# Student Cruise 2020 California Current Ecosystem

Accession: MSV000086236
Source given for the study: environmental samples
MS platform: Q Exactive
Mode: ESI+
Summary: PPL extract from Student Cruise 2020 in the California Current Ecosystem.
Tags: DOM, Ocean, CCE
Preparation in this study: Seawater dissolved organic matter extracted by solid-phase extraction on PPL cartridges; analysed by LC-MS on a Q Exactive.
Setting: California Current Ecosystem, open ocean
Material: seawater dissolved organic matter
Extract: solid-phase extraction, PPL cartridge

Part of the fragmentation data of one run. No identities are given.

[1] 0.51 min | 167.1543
* 167.1545 [1000]
* 84.9604 [964]
* 102.9708 [298]
* 120.9812 [166]
* 143.9970 [53]
* 139.1230 [32]
* 125.0713 [31]
* 125.9864 [28]

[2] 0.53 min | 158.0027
* 125.0028 [1000]
* 106.9924 [834]
* 97.0082 [609]
* 78.9977 [221]
* 130.0166 [74]
* 102.0223 [43]
* 98.0971 [32]
* 111.9687 [31]
* 158.0030 [24]
* 134.9992 [20]

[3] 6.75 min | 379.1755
* 379.1709 [1000]
* 361.1633 [899]
* 315.1598 [667]
* 362.1643 [603]
* 297.1489 [490]
* 343.1547 [484]
* 109.0651 [411]
* 255.1390 [371]
* 119.0859 [368]
* 343.1919 [363]
* 333.1697 [356]
* 301.1432 [354]
* 157.1013 [354]
* 269.1543 [353]
* 316.1611 [330]
* 159.1168 [325]
* 344.1565 [324]
* 135.0807 [324]
* 173.0962 [322]
* 107.0859 [320]
* 145.1011 [318]
* 319.1545 [309]

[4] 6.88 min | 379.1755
* 379.1719 [1000]
* 361.1646 [765]
* 362.1631 [557]
* 315.1593 [552]
* 344.1572 [400]
* 343.1536 [395]
* 171.1171 [370]
* 119.0860 [370]
* 107.0860 [354]
* 255.1384 [350]
* 361.2023 [341]
* 301.1439 [333]
* 333.1702 [332]
* 159.1169 [320]
* 297.1489 [309]
* 145.1014 [303]
* 273.1489 [292]
* 269.1541 [283]
* 343.1915 [280]
* 215.1070 [275]
* 316.1623 [274]
* 199.1123 [269]

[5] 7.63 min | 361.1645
* 361.1629 [1000]
* 343.1910 [262]
* 343.1536 [258]
* 135.0804 [211]
* 297.1854 [192]
* 297.1487 [191]
* 325.1799 [185]
* 315.1574 [174]
* 157.1012 [163]
* 315.1962 [160]
* 119.0859 [158]
* 283.1691 [150]
* 255.1381 [147]
* 145.1009 [146]
* 269.1546 [145]
* 109.0652 [140]
* 161.0961 [139]
* 93.0703 [135]
* 185.1322 [133]
* 133.1014 [133]
* 301.1439 [131]
* 173.0967 [131]

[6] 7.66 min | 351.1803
* 351.1785 [1000]
* 333.1694 [873]
* 315.1593 [691]
* 316.1624 [683]
* 287.1642 [625]
* 334.1728 [588]
* 305.1752 [584]
* 189.1275 [556]
* 119.0859 [467]
* 269.1536 [461]
* 133.1012 [453]
* 145.1013 [424]
* 273.1485 [405]
* 107.0860 [405]
* 231.1377 [386]
* 245.1547 [379]
* 288.1676 [377]
* 185.1331 [369]
* 333.2063 [365]
* 95.0860 [352]
* 93.0704 [351]
* 171.1168 [350]

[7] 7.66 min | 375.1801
* 375.1786 [1000]
* 357.1667 [294]
* 145.1013 [274]
* 357.2111 [210]
* 329.1753 [200]
* 311.1642 [178]
* 269.1542 [143]
* 105.0703 [142]
* 339.1551 [141]
* 315.1587 [140]
* 107.0859 [134]
* 311.2005 [129]
* 161.0959 [124]
* 283.1693 [123]
* 95.0860 [119]
* 123.0806 [118]
* 223.1486 [118]
* 157.1015 [117]
* 133.1016 [117]
* 297.1498 [115]
* 109.0654 [115]
* 255.1382 [111]

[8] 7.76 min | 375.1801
* 375.1791 [1000]
* 357.1680 [300]
* 297.1490 [216]
* 357.2033 [199]
* 269.1540 [185]
* 107.0859 [181]
* 311.1642 [179]
* 145.1010 [157]
* 329.1755 [156]
* 251.1435 [148]
* 121.1015 [140]
* 119.0861 [139]
* 133.1014 [138]
* 95.0862 [136]
* 105.0702 [124]
* 93.0705 [124]
* 339.1954 [122]
* 255.1385 [121]
* 311.2015 [115]
* 159.1170 [115]
* 183.1174 [114]
* 283.1702 [112]

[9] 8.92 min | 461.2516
* 461.2506 [1000]
* 214.1586 [100]
* 443.2484 [91]
* 119.0856 [69]
* 145.1011 [69]
* 95.0860 [66]
* 159.1167 [61]
* 81.0706 [59]
* 133.1012 [55]
* 121.1014 [51]
* 157.1016 [49]
* 175.1114 [48]
* 107.0859 [45]
* 105.0703 [45]
* 109.0651 [44]
* 109.1013 [43]
* 187.1126 [42]
* 171.1169 [41]
* 123.0808 [40]
* 147.1169 [40]
* 229.1831 [39]
* 97.0653 [38]

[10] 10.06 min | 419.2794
* 419.2832 [1000]
* 209.1167 [365]
* 107.0861 [303]
* 85.0655 [292]
* 135.0802 [271]
* 109.1018 [253]
* 93.0705 [251]
* 95.0860 [249]
* 181.1225 [249]
* 119.0857 [245]
* 149.0966 [222]
* 133.1016 [198]
* 121.1016 [189]
* 123.0809 [186]
* 109.0654 [180]
* 145.1017 [159]
* 173.1331 [158]
* 121.0650 [154]
* 97.0653 [152]
* 401.2321 [151]
* 81.0706 [149]
* 125.0966 [145]

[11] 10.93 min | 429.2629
* 429.2599 [1000]
* 312.2975 [167]
* 95.0858 [131]
* 81.0705 [126]
* 121.1016 [122]
* 119.0858 [116]
* 133.1014 [107]
* 109.1017 [105]
* 317.1352 [104]
* 107.0855 [94]
* 173.1331 [75]
* 301.1391 [74]
* 315.2322 [73]
* 397.2353 [71]
* 211.1480 [71]
* 187.1115 [64]
* 169.1210 [63]
* 315.2735 [62]
* 189.1275 [61]
* 223.1489 [59]
* 111.0810 [59]
* 337.3688 [51]
